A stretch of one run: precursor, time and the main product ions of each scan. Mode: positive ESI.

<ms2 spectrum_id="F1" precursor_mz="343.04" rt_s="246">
<mz>183.1740 240.2316 241.2358 285.0381 299.0168 312.0247 312.9984 313.0331 327.0125 328.0206 329.0236 343.0442</mz>
<ab>408 10000 282 845 264 240 267 2437 287 3965 299 3975</ab>
</ms2>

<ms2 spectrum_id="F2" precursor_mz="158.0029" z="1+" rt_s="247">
<mz>55.9351 72.9376 74.9380 76.9335 78.9975 88.9688 90.9480 97.0079 102.0916 106.9922 107.9505 114.9717 115.9642 117.9596 125.0025 128.9507 130.0081 133.9746 135.9452 146.9611 153.9558 158.0025</mz>
<ab>1617 271 648 236 1909 226 358 2786 570 10000 291 244 1719 794 9243 2104 225 246 1085 461 271 216</ab>
</ms2>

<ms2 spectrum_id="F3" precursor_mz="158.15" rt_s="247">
<mz>55.9351 72.9376 76.9334 78.9975 88.9688 90.9480 97.0079 102.0915 106.9921 107.9506 114.9716 117.9351 117.9596 125.0025 125.9610 128.9507 130.0077 135.9452 146.9612 153.9557 158.1537</mz>
<ab>1993 344 356 1923 340 441 3030 560 9658 435 255 204 952 10000 205 2639 204 1155 693 460 1170</ab>
</ms2>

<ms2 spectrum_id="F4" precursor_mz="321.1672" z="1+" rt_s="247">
<mz>64.2878 93.8114 131.3755 233.0803 240.8161 321.1671</mz>
<ab>3254 353 386 1636 391 10000</ab>
</ms2>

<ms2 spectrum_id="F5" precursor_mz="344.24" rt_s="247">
<mz>57.0705 71.0861 95.0859 183.1745 226.2169 240.2318 241.2353 286.0425 313.0313 313.0706 314.0364 328.0201 329.0240</mz>
<ab>238 267 296 356 751 10000 2300 422 269 336 1089 276 2167</ab>
</ms2>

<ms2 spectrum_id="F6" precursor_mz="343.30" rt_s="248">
<mz>183.1738 240.2317 241.2361 285.0388 298.0093 299.0174 310.0110 312.0262 312.9980 313.0332 314.0371 327.0134 328.0206 329.0249</mz>
<ab>446 10000 579 1503 231 304 227 596 553 4753 437 402 8481 1061</ab>
</ms2>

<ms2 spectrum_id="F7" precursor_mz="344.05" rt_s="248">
<mz>183.1744 240.2318 241.2352 285.0385 286.0424 299.0163 312.0257 312.9974 313.0334 314.0371 327.0131 328.0206 329.0243 344.0480</mz>
<ab>603 10000 1898 828 233 227 241 326 2583 908 227 4521 1526 1724</ab>
</ms2>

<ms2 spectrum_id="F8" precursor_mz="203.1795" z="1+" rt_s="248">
<mz>55.0548 61.0112 67.0547 69.0704 79.0546 81.0703 83.0859 84.9601 91.0546 93.0703 95.0858 96.0891 102.9705 105.0701 107.0857 109.1014 110.1047 119.0857 121.1013 123.1172 133.0648 133.1011 134.1040 135.1167 145.1015 147.0806 147.1167 148.1202 159.1166 161.1324 162.9742 175.1117 175.1478 180.9839 185.1321 203.1792</mz>
<ab>211 160 559 656 199 1974 170 3257 458 1349 5620 159 426 2228 2820 3635 144 2086 1954 706 179 2673 209 404 135 134 5234 347 166 1801 756 204 1147 634 170 10000</ab>
</ms2>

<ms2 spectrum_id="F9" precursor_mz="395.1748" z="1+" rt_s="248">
<mz>64.0811 64.0849 98.0967 99.1003 182.1537 311.1168 312.1190</mz>
<ab>851 538 10000 444 1499 4666 501</ab>
</ms2>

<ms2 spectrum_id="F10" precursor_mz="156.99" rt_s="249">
<mz>53.9397 61.0113 72.9376 74.9380 78.9975 92.9484 97.0079 102.0917 106.9922 110.0715 113.9638 114.9652 115.9642 116.0053 116.9729 125.0026 126.9554 133.9505 133.9745</mz>
<ab>345 313 355 3074 1926 1083 3044 215 8916 342 355 288 10000 229 233 9556 472 285 1694</ab>
</ms2>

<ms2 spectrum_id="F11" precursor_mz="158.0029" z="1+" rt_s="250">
<mz>55.9351 72.9377 74.9380 76.9334 78.9975 88.9689 90.9480 97.0079 102.0916 106.9922 107.9506 114.9719 115.9642 117.9596 125.0025 128.9507 133.9743 135.9452 146.9611 153.9556 158.0027</mz>
<ab>1417 265 719 294 1996 258 368 2805 493 10000 276 233 1814 867 9155 1852 266 947 482 291 201</ab>
</ms2>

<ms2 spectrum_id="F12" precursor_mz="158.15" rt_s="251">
<mz>55.9351 72.9377 76.9335 78.9975 88.9688 90.9480 97.0079 102.0915 106.9921 107.9506 114.9716 117.9596 125.0025 125.9610 128.9507 130.0078 135.9452 146.9611 153.9557 158.1537</mz>
<ab>1924 284 336 1769 303 410 3113 446 9360 358 270 1048 10000 204 2401 209 1118 715 418 1044</ab>
</ms2>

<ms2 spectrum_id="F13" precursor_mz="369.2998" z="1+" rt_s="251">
<mz>55.0548 57.0341 57.0706 67.0548 69.0704 71.0497 71.0861 79.0546 81.0703 83.0496 83.0860 91.0546 93.0701 95.0858 97.0654 97.1015 105.0700 107.0859 109.1013 111.0806 119.0856 121.1013 123.1169 127.1117 131.0855 133.1010 135.1165 139.1115 141.1275 145.1013 147.1167 149.1325 169.1584 175.1479 183.1745 333.2777</mz>
<ab>1782 1974 5137 5952 3835 1943 2715 3066 10000 660 2063 1675 5142 8193 556 1450 1841 3062 3989 1096 1537 4795 729 580 612 1716 2466 1133 1186 664 706 1658 1454 567 1165 1781</ab>
</ms2>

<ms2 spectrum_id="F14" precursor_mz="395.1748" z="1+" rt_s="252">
<mz>96.0811 98.0967 182.1537 294.0905 311.1167 312.1192</mz>
<ab>224 10000 1525 365 4824 228</ab>
</ms2>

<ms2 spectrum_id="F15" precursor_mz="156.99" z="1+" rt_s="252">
<mz>53.9397 61.0113 72.9376 74.9380 78.9975 92.9484 97.0079 106.9921 110.0714 113.9638 114.9659 115.9642 116.0052 125.0025 126.9553 130.0081 133.9503 133.9745</mz>
<ab>417 224 353 3145 1610 1003 3042 8369 282 330 291 10000 235 9062 576 206 287 1782</ab>
</ms2>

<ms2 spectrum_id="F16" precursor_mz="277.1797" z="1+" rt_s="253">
<mz>55.0184 55.0549 57.0705 67.0548 69.0705 79.0546 81.0703 83.0859 93.0702 95.0858 105.0702 107.0856 109.0650 109.1014 111.0443 119.0855 121.1013 133.1010 135.1167 137.0596 147.1163 149.0962 149.1324 161.0958 161.1321 163.1111 175.1118</mz>
<ab>228 237 233 903 656 659 1891 233 1451 1026 527 815 840 544 1210 252 1022 446 690 10000 734 439 486 205 202 217 464</ab>
</ms2>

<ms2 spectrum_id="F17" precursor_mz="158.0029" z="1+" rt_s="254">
<mz>55.9351 72.9376 74.9381 76.9335 78.9975 88.9688 90.9481 97.0079 102.0916 106.9922 107.9506 114.9715 115.9642 117.9596 125.0026 128.9508 133.9745 135.9453 146.9613 153.9556 158.0030</mz>
<ab>1511 272 607 244 2035 303 344 2693 451 10000 327 253 1527 757 9087 1897 236 862 404 265 223</ab>
</ms2>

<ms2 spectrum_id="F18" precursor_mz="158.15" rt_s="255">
<mz>55.9351 63.0027 72.9376 76.9334 78.9975 88.9688 90.9479 97.0079 102.0916 106.9921 107.9506 114.9716 117.9596 125.0025 128.9507 130.0079 135.9452 146.9611 153.9556 158.1537</mz>
<ab>1964 253 320 342 2024 325 425 3193 466 10000 396 291 969 9829 2438 202 1177 701 379 1031</ab>
</ms2>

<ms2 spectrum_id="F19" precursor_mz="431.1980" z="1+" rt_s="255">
<mz>195.0914 220.0865 221.0901 237.1129 313.1439 314.1491 431.1970</mz>
<ab>1036 10000 911 2173 5176 298 7744</ab>
</ms2>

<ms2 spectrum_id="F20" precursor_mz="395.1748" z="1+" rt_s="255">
<mz>98.0967 99.1003 182.1540 311.1168 395.1731</mz>
<ab>10000 446 1721 5415 230</ab>
</ms2>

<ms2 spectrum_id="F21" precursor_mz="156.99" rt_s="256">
<mz>53.9398 61.0113 72.9377 74.9380 78.9975 92.9485 97.0079 106.9922 110.0716 113.9638 114.9662 115.9642 125.0026 126.9553 133.9503 133.9746</mz>
<ab>267 215 312 2878 1453 957 2688 8047 253 342 229 10000 8511 443 233 1625</ab>
</ms2>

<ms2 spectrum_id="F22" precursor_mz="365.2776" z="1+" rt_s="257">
<mz>65.0310 101.9148 104.9706 126.0525 240.2318 241.2350 262.2141 307.2720 308.2750 365.2767</mz>
<ab>340 319 357 10000 7773 537 3220 8281 795 445</ab>
</ms2>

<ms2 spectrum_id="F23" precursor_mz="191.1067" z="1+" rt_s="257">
<mz>56.9653 58.0658 61.0113 69.0339 79.0215 93.0704 95.0857 100.9913 105.0701 105.9633 107.0854 109.1014 111.0443 119.0015 119.0490 121.0653 121.1010 133.1014 135.0805 135.1166 145.1011 147.0804 149.0594 149.0964 150.9509 155.0856 158.0724 163.0279 163.0758 163.1116 164.1150 173.0961 174.0997 176.0829 177.0867 191.1066</mz>
<ab>134 113 510 297 96 115 103 106 120 803 401 129 298 344 310 461 279 89 3621 308 900 125 117 259 439 126 344 487 105 1687 102 2017 102 996 83 10000</ab>
</ms2>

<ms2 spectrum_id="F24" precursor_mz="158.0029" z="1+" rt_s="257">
<mz>55.9351 72.9377 74.9381 76.9335 78.9976 88.9689 90.9482 92.9485 97.0080 102.0916 106.9922 107.9507 115.9643 117.9597 125.0026 128.9508 133.9747 135.9453 146.9613 153.9558</mz>
<ab>1417 248 764 327 1948 287 296 214 2686 370 10000 311 1951 1003 8877 1865 282 851 457 271</ab>
</ms2>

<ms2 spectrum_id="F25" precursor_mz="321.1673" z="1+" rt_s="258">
<mz>93.9246 100.9552 177.0548 261.1459 321.1674</mz>
<ab>464 437 760 3132 10000</ab>
</ms2>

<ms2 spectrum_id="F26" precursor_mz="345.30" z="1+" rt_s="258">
<mz>57.0705 65.0090 95.0859 184.1776 226.2168 240.2319 241.2352 242.2384</mz>
<ab>310 355 279 377 690 3105 10000 1650</ab>
</ms2>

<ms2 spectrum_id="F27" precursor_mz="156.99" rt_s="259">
<mz>53.9398 72.9376 74.9380 78.9975 92.9484 97.0079 102.0914 106.9922 110.0717 113.9639 114.9659 115.9642 116.9724 125.0025 126.9554 130.0076 131.9739 133.9505 133.9746 148.0182</mz>
<ab>402 372 3025 1671 1069 3247 211 9033 284 402 279 9956 296 10000 454 233 215 231 1868 225</ab>
</ms2>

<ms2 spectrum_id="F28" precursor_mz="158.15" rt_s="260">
<mz>55.9350 72.9376 76.9334 78.9975 88.9688 90.9480 97.0079 102.0916 106.9921 107.9507 114.9717 117.9596 125.0025 125.9611 128.9507 130.0078 135.9452 146.9611 153.9556 158.1537</mz>
<ab>1663 274 352 1823 272 363 3125 407 9102 376 247 975 10000 204 2157 205 1082 673 359 888</ab>
</ms2>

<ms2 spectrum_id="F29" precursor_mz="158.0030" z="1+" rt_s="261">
<mz>55.9351 72.9377 74.9380 76.9335 78.9975 88.9689 90.9480 97.0079 102.0917 106.9921 107.9507 114.9717 115.9642 117.9596 125.0025 128.9507 133.9745 135.9453 146.9611 153.9557</mz>
<ab>1476 236 703 356 1924 219 311 2869 381 10000 262 229 1653 850 9541 1836 260 900 434 300</ab>
</ms2>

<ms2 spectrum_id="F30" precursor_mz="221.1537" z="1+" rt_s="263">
<mz>55.0549 57.0706 67.0548 69.0704 79.0547 81.0704 83.0497 91.0546 93.0703 95.0859 101.9502 105.0702 107.0493 107.0857 109.1015 119.0856 121.1010 123.1169 133.0647 133.1012 135.1168 137.0959 147.0804 147.1167 151.0753 159.1169 161.0957 161.1327 165.0914 174.9848 175.1480 185.1327 198.0011 203.1432 203.1794 221.1533</mz>
<ab>1383 4089 3350 2023 3528 5005 687 4939 5225 5474 713 5156 1996 2986 3062 10000 2717 746 5234 5996 4692 705 5928 1958 706 639 2517 4802 801 4150 7881 736 709 2408 615 1835</ab>
</ms2>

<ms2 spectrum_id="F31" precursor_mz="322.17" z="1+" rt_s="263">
<mz>57.0707 121.0078 121.8637 162.0966 165.1455 207.1239 261.1458 262.1491 281.0948 322.1700</mz>
<ab>673 742 742 670 640 762 10000 2862 712 5168</ab>
</ms2>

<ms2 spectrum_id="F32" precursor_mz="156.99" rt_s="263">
<mz>53.9398 63.0028 72.9377 74.9381 78.9975 92.9484 97.0079 102.0916 106.9922 110.0715 113.9640 114.9662 115.9642 125.0026 126.9555 130.0080 133.9503 133.9746</mz>
<ab>365 206 274 3198 1637 1070 2991 201 8677 287 281 231 10000 9810 470 204 237 1746</ab>
</ms2>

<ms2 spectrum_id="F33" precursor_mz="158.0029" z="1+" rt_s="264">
<mz>55.9351 72.9376 74.9380 76.9334 78.9975 88.9689 90.9480 92.9484 97.0079 102.0916 106.9921 107.9506 114.9715 115.9642 117.9596 125.0025 128.9507 130.0078 133.9745 135.9453 146.9611 153.9556 158.0028</mz>
<ab>1510 222 867 334 1927 233 335 224 3096 396 10000 305 210 2164 1034 9976 1797 236 345 893 455 281 254</ab>
</ms2>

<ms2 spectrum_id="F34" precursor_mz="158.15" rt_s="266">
<mz>55.9351 72.9377 76.9334 78.9975 88.9689 90.9481 97.0079 102.0916 106.9922 107.9506 114.9717 117.9596 125.0025 128.9507 130.0077 135.9452 146.9612 153.9558 158.1538</mz>
<ab>1805 244 371 1876 287 364 3147 431 9170 337 255 1119 10000 2203 209 1043 626 424 878</ab>
</ms2>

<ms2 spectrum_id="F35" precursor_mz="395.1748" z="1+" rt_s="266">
<mz>65.0500 65.0536 98.0967 99.0999 182.1538 311.1168 312.1189 395.1734</mz>
<ab>215 461 10000 222 1908 5288 233 223</ab>
</ms2>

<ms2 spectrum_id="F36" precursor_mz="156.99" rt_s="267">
<mz>53.9397 72.9375 74.9380 78.9975 92.9484 97.0079 106.9921 110.0715 113.9637 114.9660 115.9642 116.9720 125.0025 126.9554 133.9745</mz>
<ab>256 259 3320 1470 985 2551 7383 269 268 210 10000 212 8306 388 1780</ab>
</ms2>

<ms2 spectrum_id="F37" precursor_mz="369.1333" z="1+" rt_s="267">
<mz>129.0697 131.0490 135.0439 136.0527 151.0751 157.0638 160.0516 161.0590 163.0383 163.0750 173.0594 183.1859 184.1888 185.0593 187.0389 189.0907 191.0698 203.0700 213.0539 261.0901 262.0975 289.0854 290.0935 291.1015 292.1084 293.1157 302.0940 303.0999 305.0800 318.0880 319.0957 320.1033 320.1404 321.1076 323.1260 333.1114</mz>
<ab>380 330 10000 1239 4985 352 1100 980 1024 911 1130 322 1007 1371 355 370 3616 2422 425 390 751 398 343 810 1285 782 1385 804 736 982 995 7944 322 1060 316 1676</ab>
</ms2>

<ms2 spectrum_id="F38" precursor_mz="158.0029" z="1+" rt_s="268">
<mz>55.9351 72.9376 74.9380 76.9335 78.9975 88.9689 90.9481 92.9484 97.0079 102.0916 106.9922 107.9506 114.9716 115.9642 117.9596 125.0026 128.9508 130.0078 133.9746 135.9453 146.9611 153.9558</mz>
<ab>1407 221 742 288 1914 212 292 214 3015 405 10000 235 231 1891 869 9868 1605 224 270 821 475 246</ab>
</ms2>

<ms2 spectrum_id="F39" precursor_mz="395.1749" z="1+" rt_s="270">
<mz>63.9435 98.0967 182.1535 311.1168 312.1201 395.1758</mz>
<ab>1431 10000 1472 5288 396 301</ab>
</ms2>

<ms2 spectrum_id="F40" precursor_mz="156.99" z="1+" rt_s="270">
<mz>53.9397 72.9376 74.9380 78.9975 92.9484 97.0079 106.9922 110.0715 113.9639 114.9667 115.9642 116.9729 125.0025 126.9555 130.0077 133.9746</mz>
<ab>266 284 3203 1552 961 2993 8364 274 274 211 10000 216 9248 437 202 1765</ab>
</ms2>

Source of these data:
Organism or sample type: Euphorbiaceae
MS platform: Q-Exactive Plus
Preparation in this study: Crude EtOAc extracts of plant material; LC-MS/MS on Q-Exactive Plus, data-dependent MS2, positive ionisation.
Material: plant crude extract
Setting: New Caledonia
Extract: ethyl acetate
Method: Q-Exactive Plus, ddMS2, positive mode
Project: New Caledonian Euphorbiaceae part2
Accession: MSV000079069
